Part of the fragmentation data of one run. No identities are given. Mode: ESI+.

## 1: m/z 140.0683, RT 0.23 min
57.935 | 36
74.097 | 417
80.945 | 53
82.014 | 137
100.024 | 999
114.089 | 50
116.966 | 277
116.972 | 204
118.035 | 375
140.068 | 795

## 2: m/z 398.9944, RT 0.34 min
180.905 | 51
180.975 | 114
198.986 | 999
199.987 | 55
216.997 | 207
240.996 | 588
259.007 | 309
260.007 | 31
301.019 | 229
319.028 | 46

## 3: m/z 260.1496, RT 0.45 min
84.081 | 999
86.097 | 683
101.060 | 306
112.076 | 264
126.092 | 220
129.102 | 201
130.087 | 850
144.102 | 915
243.080 | 639
260.151 | 933

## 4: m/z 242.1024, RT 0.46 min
55.055 | 199
70.066 | 129
84.081 | 145
101.060 | 462
124.039 | 396
142.050 | 171
196.109 | 128
223.108 | 160
224.091 | 321
242.100 | 999

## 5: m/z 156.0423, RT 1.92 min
72.938 | 605
74.097 | 149
90.948 | 272
108.958 | 60
113.964 | 983
114.966 | 66
115.964 | 79
130.063 | 100
131.974 | 525
156.042 | 999

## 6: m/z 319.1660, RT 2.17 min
78.018 | 71
206.179 | 74
219.113 | 138
241.964 | 67
246.152 | 81
319.166 | 999

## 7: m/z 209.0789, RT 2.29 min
135.081 | 74
149.060 | 199
149.096 | 84
179.928 | 63
203.939 | 89
209.079 | 999

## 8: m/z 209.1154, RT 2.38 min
93.070 | 60
109.065 | 47
145.101 | 50
149.097 | 67
158.109 | 51
164.107 | 106
191.106 | 70
192.102 | 121
203.940 | 57
209.115 | 999

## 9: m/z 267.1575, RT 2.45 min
209.078 | 126
267.157 | 999

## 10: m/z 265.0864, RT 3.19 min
69.981 | 70
79.054 | 63
111.045 | 71
131.086 | 74
229.122 | 75
237.091 | 127
247.076 | 999
247.132 | 247
265.084 | 650

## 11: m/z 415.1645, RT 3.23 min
227.059 | 282
245.070 | 999
246.074 | 52
263.081 | 627
264.083 | 34
415.164 | 329

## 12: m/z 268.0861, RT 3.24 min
107.049 | 176
145.065 | 45
189.043 | 50
209.049 | 43
221.096 | 85
227.059 | 375
245.070 | 999
246.074 | 46
249.091 | 58
263.081 | 430

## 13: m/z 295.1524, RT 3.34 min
123.042 | 320
181.083 | 206
221.097 | 240
225.091 | 191
237.110 | 128
249.091 | 414
253.086 | 176
267.102 | 690
277.087 | 151
295.150 | 999

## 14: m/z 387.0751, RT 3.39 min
91.998 | 185
174.079 | 204
227.812 | 202
273.946 | 190
298.138 | 215
325.074 | 282
343.048 | 223
343.087 | 425
369.064 | 999
387.076 | 898

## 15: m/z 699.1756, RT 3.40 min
249.044 | 72
317.108 | 66
325.075 | 347
326.078 | 53
343.086 | 435
344.088 | 41
369.065 | 884
370.073 | 63
387.076 | 999
388.079 | 106

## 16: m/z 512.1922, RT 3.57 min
89.060 | 54
251.071 | 45
395.131 | 60
413.139 | 108
423.123 | 999
424.125 | 139
441.133 | 167
442.139 | 60
459.144 | 336
460.151 | 58

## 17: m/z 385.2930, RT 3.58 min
65.007 | 17
123.042 | 55
261.104 | 21
385.293 | 999

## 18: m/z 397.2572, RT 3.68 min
59.050 | 53
70.065 | 46
85.065 | 45
85.898 | 44
131.071 | 88
209.078 | 62
237.111 | 51
324.149 | 72
397.258 | 999

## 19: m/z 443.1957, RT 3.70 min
118.087 | 50
142.087 | 34
160.097 | 48
223.062 | 30
241.075 | 269
259.086 | 999
260.088 | 50
277.097 | 763
443.195 | 354

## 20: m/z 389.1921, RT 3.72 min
74.926 | 47
82.029 | 46
89.986 | 48
99.080 | 57
108.105 | 52
119.086 | 55
303.009 | 55
389.190 | 999

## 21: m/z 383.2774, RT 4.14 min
63.096 | 25
123.042 | 37
171.866 | 31
181.082 | 33
209.078 | 35
209.921 | 28
311.219 | 30
383.280 | 999

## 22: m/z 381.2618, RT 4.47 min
51.900 | 16
62.980 | 17
78.051 | 16
273.325 | 19
363.252 | 30
381.264 | 999

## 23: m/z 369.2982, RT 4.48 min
52.000 | 30
72.081 | 46
101.909 | 36
123.042 | 79
133.134 | 39
181.084 | 55
209.079 | 54
369.298 | 999

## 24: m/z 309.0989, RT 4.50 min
81.070 | 55
213.080 | 85
231.091 | 66
239.097 | 79
251.095 | 100
269.106 | 479
287.117 | 997
288.120 | 73
305.128 | 999
306.131 | 66

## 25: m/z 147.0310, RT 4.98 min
97.008 | 44
122.019 | 73
123.965 | 138
124.015 | 999
142.026 | 122
147.031 | 37

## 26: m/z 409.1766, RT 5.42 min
53.047 | 55
120.954 | 63
123.042 | 86
164.058 | 78
237.110 | 130
409.176 | 999

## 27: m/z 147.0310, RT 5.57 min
64.928 | 43
97.008 | 43
122.019 | 62
123.965 | 193
124.015 | 999
142.026 | 135
147.031 | 35

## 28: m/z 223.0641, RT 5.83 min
66.985 | 390
97.021 | 482
126.149 | 433
177.956 | 788
187.819 | 499
223.063 | 999

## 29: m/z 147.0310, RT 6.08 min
64.928 | 47
97.008 | 38
119.086 | 33
122.020 | 54
123.965 | 270
124.015 | 999
142.026 | 125
147.031 | 48

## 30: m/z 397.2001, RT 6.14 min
59.050 | 39
63.962 | 39
123.042 | 130
137.057 | 46
209.079 | 119
380.717 | 50
397.199 | 999

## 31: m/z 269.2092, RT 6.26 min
71.925 | 50
137.057 | 56
181.084 | 130
195.100 | 51
269.209 | 999

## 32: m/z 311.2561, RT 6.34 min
81.070 | 94
123.042 | 291
137.058 | 70
179.068 | 113
181.084 | 84
237.110 | 206
241.291 | 50
253.141 | 61
274.721 | 58
311.256 | 999

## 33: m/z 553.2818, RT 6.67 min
50.045 | 25
165.088 | 38
423.254 | 71
435.212 | 43
495.275 | 63
523.272 | 196
525.289 | 64
553.284 | 999

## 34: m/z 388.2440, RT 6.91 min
62.982 | 476
95.856 | 21
132.843 | 27
165.930 | 27
218.999 | 23
340.223 | 97
358.233 | 648
359.236 | 65
370.235 | 41
388.244 | 999

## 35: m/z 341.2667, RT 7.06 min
95.085 | 40
123.042 | 47
137.058 | 30
209.078 | 30
341.267 | 999

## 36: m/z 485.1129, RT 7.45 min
50.954 | 56
71.978 | 57
123.042 | 150
161.829 | 74
294.982 | 81
477.841 | 84
485.112 | 999

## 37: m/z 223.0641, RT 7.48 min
81.070 | 529
134.877 | 466
207.030 | 513
223.065 | 999

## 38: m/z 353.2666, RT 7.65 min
80.948 | 130
90.977 | 114
123.042 | 138
137.057 | 64
181.083 | 109
193.084 | 79
209.078 | 75
223.094 | 90
295.153 | 103
353.267 | 999

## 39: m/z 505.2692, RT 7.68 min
62.072 | 64
124.112 | 164
126.871 | 58
135.964 | 70
136.052 | 999
137.056 | 106
328.158 | 70

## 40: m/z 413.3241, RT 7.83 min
53.967 | 41
94.946 | 44
123.042 | 128
209.078 | 85
223.095 | 54
302.242 | 63
380.311 | 52
413.323 | 999

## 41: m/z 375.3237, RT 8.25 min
55.354 | 52
71.272 | 73
109.101 | 106
130.447 | 64
137.725 | 74
198.935 | 72
348.444 | 80
375.325 | 999

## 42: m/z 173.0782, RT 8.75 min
172.088 | 70
172.169 | 82
173.079 | 999
173.133 | 117

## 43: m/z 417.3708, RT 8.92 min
91.871 | 75
123.042 | 106
165.076 | 73
204.214 | 80
204.233 | 70
228.858 | 70
417.371 | 999

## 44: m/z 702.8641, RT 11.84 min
90.977 | 479
158.964 | 541
226.952 | 999
294.938 | 52
362.926 | 125

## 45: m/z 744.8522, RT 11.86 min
64.978 | 493
90.977 | 89
148.184 | 50
200.952 | 999
226.952 | 78
336.928 | 342
377.166 | 53
404.914 | 86
531.345 | 51
548.795 | 51

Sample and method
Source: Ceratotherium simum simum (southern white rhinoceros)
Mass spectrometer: Q Exactive
Method: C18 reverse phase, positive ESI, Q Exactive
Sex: female
Setting: zoo
Latitude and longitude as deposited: 32.88 N, 117.23 W
Health: healthy
Extract: methanol-water (1:1)
Material: feces
Title: SD Zoo - Rhino fecal samples 2019
Accession: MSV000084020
